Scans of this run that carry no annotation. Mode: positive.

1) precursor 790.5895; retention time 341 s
mz,Int.
117.0898,34
148.0474,36
157.1162,36
184.0731,89
186.0831,51
198.0097,40
244.1315,37
277.0429,34
288.0997,46
333.7295,63
341.0596,59
400.2439,34
485.2359,40
487.1554,43
516.5023,34
519.4031,44
545.2650,34
606.2119,37
679.5754,47
722.6959,49
755.7039,43
790.5959,100

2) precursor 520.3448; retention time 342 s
mz,Int.
77.0158,5
177.1119,6
184.0736,100
195.0793,6
201.0200,5
231.1593,8
235.0247,7
260.0315,6
300.7818,6
305.1203,8
364.3729,5
369.3089,6
390.9837,6
429.9454,7
479.2351,7
486.5368,10
488.4879,6
492.2718,6
501.1700,10
501.8669,6
510.0974,6
520.3439,39

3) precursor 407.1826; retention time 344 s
mz,Int.
135.0793,7
160.0778,9
172.9944,5
221.0299,8
243.1335,6
244.0513,8
244.1690,10
276.1602,8
280.1267,6
281.0285,6
290.1797,11
293.7251,7
295.1506,6
305.1341,8
325.1827,5
338.8956,5
349.8637,7
351.7574,9
355.1469,11
369.1620,7
407.1848,100

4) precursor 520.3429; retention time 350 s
mz,Int.
104.0949,5
104.1128,7
132.9872,5
152.9749,5
163.0809,5
184.0738,100
185.0803,7
195.0083,5
239.1677,10
294.2525,5
297.9099,9
305.0466,6
416.8202,5
435.1792,5
462.7173,7
464.0862,5
478.2892,8
484.3003,6
489.0301,7
497.5404,5
517.2863,7
520.3450,64

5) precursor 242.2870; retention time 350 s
mz,Int.
85.1004,5
116.9907,6
123.0828,15
151.1502,6
239.1214,5
242.2856,100

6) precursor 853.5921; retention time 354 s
mz,Int.
174.9990,8
284.1638,5
312.8899,5
384.8892,5
413.1066,6
431.1492,6
433.0094,5
444.5028,5
451.2002,5
454.7726,5
465.9948,5
530.8239,5
557.2544,7
558.2811,5
567.8342,9
646.3697,8
694.8457,8
765.0246,6
798.0423,5
828.0865,7
851.6563,8
853.5925,100

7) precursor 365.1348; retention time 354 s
mz,Int.
85.0248,8
105.0303,5
218.1014,8
220.8388,6
233.1792,9
246.1600,11
272.1253,10
298.9580,6
305.2294,5
323.2292,5
329.8177,6
355.0984,7
365.1354,100

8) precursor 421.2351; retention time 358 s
mz,Int.
87.0440,4
184.0683,4
221.0497,17
228.9776,5
252.2670,16
261.1949,6
263.1328,4
267.2581,5
271.1536,5
285.0387,6
302.2104,4
308.2193,8
319.2021,5
321.1283,11
326.1331,4
337.2087,22
337.8076,5
355.2082,13
378.2347,7
379.0431,6
419.1851,75
421.2365,100

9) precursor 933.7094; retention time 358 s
mz,Int.
243.0913,4
261.1021,6
319.1941,11
337.2063,50
338.2100,5
343.2236,7
355.2159,98
356.2204,17
357.2203,4
373.2298,10
374.2315,3
635.4594,100
636.4612,43
637.4643,14

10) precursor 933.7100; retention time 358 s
mz,Int.
243.0912,4
261.1027,13
319.1981,7
337.2068,40
338.2092,8
343.2272,9
355.2164,94
356.2208,15
357.2248,6
373.2281,9
635.3730,4
635.4576,100
636.4630,41
637.4656,10

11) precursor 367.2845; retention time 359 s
mz,Int.
129.1029,5
145.1087,5
157.0758,6
181.0586,6
195.0258,6
222.8749,6
226.9443,4
231.0935,4
248.0597,6
263.1300,6
264.8537,4
287.1611,4
331.1265,4
335.3086,4
336.2019,4
349.2784,4
357.6673,4
361.2133,5
361.2456,6
365.1332,9
365.1629,6
367.2844,100

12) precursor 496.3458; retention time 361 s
mz,Int.
79.0546,3
86.0957,5
124.9999,7
184.0754,100
252.9402,4
313.2792,4
322.3479,3
326.1869,4
379.2364,3
479.3279,5
493.2391,3
496.3454,38

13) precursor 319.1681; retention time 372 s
mz,Int.
97.9921,4
104.1066,5
124.0399,4
171.1175,8
176.0827,5
176.1169,8
177.0149,4
214.9418,7
258.0505,4
264.2037,7
268.0108,6
294.9548,7
296.9816,5
299.1573,5
306.1678,7
306.6725,6
310.9750,9
311.1643,7
314.0296,5
315.0247,7
316.0241,4
319.1686,100

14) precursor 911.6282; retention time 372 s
mz,Int.
134.9046,6
197.1330,7
249.0175,7
258.9981,7
265.0051,6
273.0700,8
321.0594,6
335.1864,6
358.0074,9
444.4896,11
545.0222,6
545.7484,6
551.3391,6
561.1249,6
591.1775,8
607.1519,8
725.7271,6
746.3046,6
769.7709,6
874.8132,9
907.6393,9
911.6343,100

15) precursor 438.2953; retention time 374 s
mz,Int.
121.1026,7
140.0449,9
175.1189,7
230.9717,7
231.0997,7
240.8789,9
247.2032,8
256.1213,7
266.2874,45
311.2326,7
357.2426,8
366.0829,8
367.1081,7
377.0904,9
391.0595,9
415.0821,10
416.7425,11
421.2944,13
422.2698,10
422.3295,7
435.8193,10
438.3017,100

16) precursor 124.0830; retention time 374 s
mz,Int.
84.0650,100
108.9606,100

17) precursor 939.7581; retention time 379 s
mz,Int.
321.2118,10
339.2225,43
340.2260,7
345.2396,20
357.2328,46
358.2367,8
375.2440,20
376.2462,4
639.4907,100
640.4935,39
641.4959,9

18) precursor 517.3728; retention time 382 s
mz,Int.
86.0983,4
104.0884,4
104.1047,5
137.1359,3
140.0696,4
184.0711,10
192.0413,4
202.0151,4
210.1359,4
218.0945,3
262.2581,4
329.2158,5
345.2315,5
346.3298,5
348.3600,3
356.0975,5
369.8008,3
397.0906,4
407.2610,5
433.7801,3
460.2263,3
517.3735,100

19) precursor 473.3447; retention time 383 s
mz,Int.
85.0278,6
115.0827,6
117.0935,5
118.9197,7
144.1014,5
148.9934,6
176.1400,7
196.1125,4
204.1559,7
209.1533,6
233.0763,7
292.2992,5
327.0540,6
327.1143,5
356.1986,7
396.7545,5
410.0267,5
433.1959,5
433.2401,5
448.9331,6
471.2552,4
473.3461,100

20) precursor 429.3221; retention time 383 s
mz,Int.
95.0837,9
144.1005,9
184.0735,11
210.0927,7
223.1404,9
226.9505,8
228.1318,6
276.7149,7
276.9309,6
324.0200,10
328.2806,7
348.6621,8
353.2616,6
371.1862,9
376.2484,6
377.1255,7
377.9026,9
389.1820,6
418.3339,8
427.2539,11
427.2823,12
429.3213,100

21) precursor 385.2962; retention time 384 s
mz,Int.
84.0458,7
103.0399,7
146.0922,9
152.9873,8
189.1607,11
201.0223,10
204.0862,7
204.9314,7
262.8909,6
293.2776,7
304.0652,10
312.1072,10
314.2054,6
320.0406,10
325.2329,6
338.3470,7
339.2205,17
344.1757,9
357.2268,18
362.2334,7
375.2574,14
385.2954,100

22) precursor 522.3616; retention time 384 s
mz,Int.
104.1063,18
125.0007,8
148.8264,3
149.1321,2
184.0750,64
185.0793,7
205.0572,3
278.0156,2
289.2064,2
304.8670,2
321.0204,3
339.2152,3
341.2993,8
354.3072,3
411.0354,3
452.2184,2
504.3429,4
505.3424,2
506.3581,4
520.2637,3
520.3697,4
522.3576,100

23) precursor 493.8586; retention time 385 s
mz,Int.
104.1079,30
117.0923,7
124.9996,18
129.1017,5
157.0876,6
184.0744,100
185.0777,5
186.1118,8
186.1275,14
202.0352,5
216.1881,5
258.1328,7
286.0685,6
322.3488,5
326.8867,5
374.1243,5
442.0880,5
448.2690,7
473.3719,5
478.3357,14
489.1843,5
491.1487,6

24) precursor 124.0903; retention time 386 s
mz,Int.
120.5065,7
124.0875,100

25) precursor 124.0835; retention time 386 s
mz,Int.
83.0589,4
84.9604,4
119.9566,3
124.0866,100

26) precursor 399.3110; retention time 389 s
mz,Int.
85.0284,7
133.0975,5
154.9620,5
192.9992,5
207.0822,9
234.9962,7
280.3023,9
282.3448,5
285.1886,7
317.1981,9
330.9114,6
335.2173,5
339.3458,5
343.2221,28
344.1099,6
373.2273,10
374.2198,5
378.0059,5
397.2347,5
397.2888,9
397.3921,6
399.3088,100

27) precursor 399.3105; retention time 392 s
mz,Int.
85.0288,6
191.1052,4
193.1203,3
215.0533,4
247.9380,5
253.1833,3
258.0840,3
261.1489,5
277.0947,4
283.2658,5
337.2233,4
341.2700,9
343.2117,5
356.2707,4
357.1603,4
357.7388,4
362.0657,5
369.2388,6
373.2360,6
374.2377,4
397.3280,5
399.3110,100

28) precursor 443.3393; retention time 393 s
mz,Int.
89.0607,5
93.0686,6
229.9753,6
232.1222,4
264.9249,5
265.1681,5
284.8846,4
299.1884,3
302.9347,3
305.0322,4
315.1325,3
359.0205,6
359.1518,4
359.2394,5
360.4196,6
379.7483,5
399.2263,4
415.0017,6
422.8311,5
440.3837,3
441.2402,5
443.3386,100

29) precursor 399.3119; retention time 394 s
mz,Int.
125.0018,2
125.0191,2
129.0909,2
133.0671,4
133.1040,3
145.0164,3
156.0673,2
160.1179,4
182.0538,3
203.0846,3
213.1200,4
242.0316,3
246.0738,2
257.0500,2
270.9557,3
276.1891,4
285.0617,3
313.0580,2
320.2053,2
338.1071,2
363.2527,3
399.3089,100

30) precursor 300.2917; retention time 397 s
mz,Int.
80.9488,4
129.1027,5
140.9957,3
151.1113,3
166.9584,4
173.1352,5
203.0229,3
206.0506,5
217.9865,3
233.0585,4
238.1273,4
239.2355,8
240.9693,4
245.2196,4
257.2621,5
263.2486,4
282.2506,5
282.2864,13
283.2750,12
284.2752,5
298.3052,4
300.2926,100

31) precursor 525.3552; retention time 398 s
mz,Int.
88.0405,7
104.1094,5
113.1286,5
117.0932,5
155.0087,10
184.0746,25
186.1270,5
233.1887,5
234.2006,6
295.0211,5
327.1997,7
337.1992,6
341.3093,22
342.3139,7
421.2813,16
473.3049,5
484.3557,5
509.3623,6
522.3663,11
522.8463,6
523.3596,24
525.3552,100

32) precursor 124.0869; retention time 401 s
mz,Int.
120.9560,8
124.0879,100

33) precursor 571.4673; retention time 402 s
mz,Int.
89.0314,14
89.0575,62
90.0631,15
99.0406,18
133.0888,67
172.1023,15
177.1168,30
233.0721,18
239.1520,27
258.9480,13
267.1862,18
313.2766,37
317.0655,17
321.1449,15
361.2102,14
371.2305,100
372.2383,39
520.3121,13
537.2894,26
553.4419,35
555.2970,16
571.4634,36

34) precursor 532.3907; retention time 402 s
mz,Int.
89.0591,4
89.0973,4
121.0648,4
160.1570,6
178.0383,3
208.0398,4
219.9727,4
233.0305,4
267.1818,5
288.6987,3
300.1651,8
305.0262,3
314.0195,3
349.1773,5
372.2682,4
377.2697,3
381.4421,3
473.2204,3
489.7222,4
509.2129,3
528.5129,4
532.3956,100

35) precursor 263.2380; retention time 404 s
mz,Int.
79.0568,8
93.0734,14
95.0863,21
100.0835,9
107.0846,12
109.1001,28
111.0797,14
119.0858,11
120.9380,7
121.1012,24
123.1167,19
125.1012,9
133.1028,9
135.0990,7
135.1162,9
149.1390,14
161.1316,8
189.1669,7
190.1766,13
206.1259,8
245.2273,28
263.2409,100

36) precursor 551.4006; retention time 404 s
mz,Int.
131.0038,3
149.0115,5
184.0763,5
197.1195,8
206.1268,11
243.1418,5
263.2402,3
319.1920,5
337.2059,16
338.2061,6
355.2223,3
374.2608,100
374.7638,27
375.2605,10
376.2645,4

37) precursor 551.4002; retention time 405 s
mz,Int.
93.0686,4
121.1003,6
131.0019,5
149.0139,9
184.0733,5
196.0800,3
197.1214,6
222.1338,3
243.1483,3
320.2112,3
325.6654,4
337.2066,20
338.2080,3
355.2201,4
374.2623,100
374.4621,4
374.7677,33
375.2608,7
375.7557,4
445.2873,4
548.3055,3
551.4045,11

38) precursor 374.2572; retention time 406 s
mz,Int.
79.0539,49
85.9424,100
93.0731,71
95.0855,78
106.0910,68
111.1124,61
121.1005,61
131.0035,66
133.0870,78
151.0759,61
151.1519,51
167.0291,51
195.1310,68
197.1066,68
245.2287,63
264.2435,49
319.2603,63
322.1134,80
337.1723,68
355.2920,56
372.1690,49
372.2159,54

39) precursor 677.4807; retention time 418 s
mz,Int.
125.0007,5
127.0434,4
163.1113,7
184.0756,11
185.9001,7
187.0250,7
273.0785,6
290.2625,9
353.2838,8
365.1455,6
420.4850,5
435.2238,5
512.2905,5
516.0809,5
538.3406,8
538.5223,24
539.5280,5
573.3725,6
580.3103,6
588.2864,7
639.3101,6
677.4833,100

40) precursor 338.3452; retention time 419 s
mz,Int.
89.0600,22
95.0878,24
125.0600,22
126.1402,23
139.1151,21
142.1258,22
144.1137,15
150.0677,24
184.1734,19
195.1821,19
205.9929,15
222.9720,15
231.1010,14
308.0869,18
310.1744,18
311.1956,36
315.2072,16
321.2921,15
321.3223,29
322.1298,26
322.3159,17
338.3416,100

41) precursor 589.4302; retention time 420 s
mz,Int.
125.0003,4
128.9587,4
140.0704,3
209.1395,3
253.1523,4
264.2660,5
309.2584,3
310.3127,4
339.2055,3
340.8641,3
406.9348,3
427.3608,3
459.2515,3
467.0783,3
487.0918,3
501.3396,3
519.2494,3
527.3517,3
540.1414,3
572.3723,4
587.8532,3
589.4323,100

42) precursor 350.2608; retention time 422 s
mz,Int.
81.0680,41
95.0888,47
99.1189,51
109.1016,39
131.0062,26
132.0081,34
151.0980,37
178.9807,28
179.0875,29
217.0382,30
228.0459,45
239.0919,46
239.2357,30
257.2434,34
276.2692,28
278.1531,37
295.1936,39
313.2044,62
313.2694,49
314.2416,36
331.2189,100
348.2534,30

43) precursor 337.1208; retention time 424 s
mz,Int.
80.9427,56
81.0678,75
85.0975,69
104.1065,72
121.0988,100
130.9998,44
139.1134,72
170.9895,53
211.0979,64
218.8684,83
237.1129,61
253.1749,47
269.1170,72
317.2000,58
335.2587,44

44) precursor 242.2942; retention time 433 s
mz,Int.
122.0467,85
122.9915,55
126.0310,100
140.9063,55
160.9534,58
201.1161,45
218.1307,82
225.1512,58
232.0025,52

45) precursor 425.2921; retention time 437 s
mz,Int.
165.0945,2
187.0776,4
279.1273,3
293.1167,3
305.8993,4
311.1269,3
313.1203,3
324.2948,3
331.2113,3
334.6606,4
334.9688,4
359.2166,3
360.9907,3
361.0513,3
372.7786,3
373.8777,4
382.3671,4
385.2459,3
395.1585,5
415.1763,4
423.2552,5
425.2927,100

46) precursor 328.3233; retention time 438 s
mz,Int.
89.0445,6
124.0932,5
286.9713,5
293.1765,4
310.3162,10
311.3077,6
326.3106,5
328.3266,100

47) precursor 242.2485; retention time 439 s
mz,Int.
90.9745,7
142.9381,8
147.0999,8
172.1700,11
207.1772,15
242.2514,100

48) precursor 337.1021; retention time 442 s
mz,Int.
98.9750,67
147.1157,40
193.0927,49
202.9542,60
226.0003,60
234.0642,36
243.0596,100
296.1450,36
297.2196,40
299.0913,36
306.2841,67
315.9109,40
334.8999,38
335.2644,44

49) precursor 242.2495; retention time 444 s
mz,Int.
83.0803,6
186.1025,7
187.0822,5
242.2499,100

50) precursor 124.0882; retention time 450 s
mz,Int.
83.0599,5
84.0557,2
124.0873,100

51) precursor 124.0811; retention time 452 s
mz,Int.
83.0601,100
96.0474,66
115.9557,53
116.9695,68

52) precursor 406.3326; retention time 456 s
mz,Int.
174.9820,10
183.8196,10
191.0228,9
209.0901,5
235.9078,6
258.0254,7
264.2784,5
270.0919,10
291.1951,5
292.0908,7
325.1196,8
338.1178,7
339.2345,10
357.1701,5
357.2379,7
360.3227,31
363.1866,7
406.3352,100

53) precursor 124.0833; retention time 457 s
mz,Int.
83.0607,100
84.0452,100

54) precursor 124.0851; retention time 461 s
mz,Int.
83.0599,6
102.9606,3
116.9688,2
124.0873,100

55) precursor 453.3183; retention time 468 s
mz,Int.
101.1135,8
195.0660,7
242.0170,8
270.3203,8
280.3040,7
282.2763,10
289.1054,7
308.7887,6
313.2782,18
336.2252,8
345.1603,13
358.7589,8
364.8005,6
369.2607,7
392.1833,7
396.2118,7
401.2224,7
412.8328,7
434.4054,6
438.3621,6
453.3211,100

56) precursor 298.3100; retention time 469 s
mz,Int.
85.1009,7
92.9797,8
141.1682,9
147.1154,11
162.9983,6
183.1496,11
184.8829,8
202.9000,6
213.1177,5
233.8941,5
235.8771,6
238.0627,8
256.2569,6
257.2381,4
261.2554,13
270.0035,7
283.1515,7
298.3132,100

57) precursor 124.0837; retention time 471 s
mz,Int.
82.0649,2
83.0604,2
98.0686,2
124.0865,100

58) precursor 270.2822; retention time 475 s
mz,Int.
145.1157,7
186.9191,6
225.0409,11
228.9610,6
230.1398,5
270.2789,100

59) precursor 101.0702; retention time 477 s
mz,Int.
83.0862,7
93.0546,6
101.0712,100

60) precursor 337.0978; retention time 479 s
mz,Int.
168.0434,55
214.1046,85
232.0811,52
244.8434,67
254.2488,79
277.1383,64
285.1802,58
297.2677,100
335.1738,55
335.2169,73

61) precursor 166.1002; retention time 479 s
mz,Int.
84.0384,5
107.0620,7
123.0950,5
124.0863,100
125.0162,4
125.0622,4
125.0867,11
142.9590,4
148.0848,11
151.0194,6
151.0855,4
166.0971,50

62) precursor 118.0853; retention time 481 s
mz,Int.
94.9452,8
118.0863,100

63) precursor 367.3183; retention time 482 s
mz,Int.
114.0912,8
138.0699,5
155.1407,5
169.0683,6
205.1924,4
217.1886,7
218.1929,6
237.1023,5
307.1360,6
320.2306,10
322.1385,5
332.3332,6
336.0786,6
365.1339,39
365.1793,5
367.3171,100

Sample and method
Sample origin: Homo sapiens
Acquired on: impact
Study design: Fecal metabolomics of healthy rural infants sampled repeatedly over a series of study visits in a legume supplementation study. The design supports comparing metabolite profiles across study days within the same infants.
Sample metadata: clinical group: healthy; time: day 12; method: C18 reverse phase, ESI positive, Maxis Impact HD; extract: ethanol-water (9:1); material: feces
Dataset: Malawi Legume Study
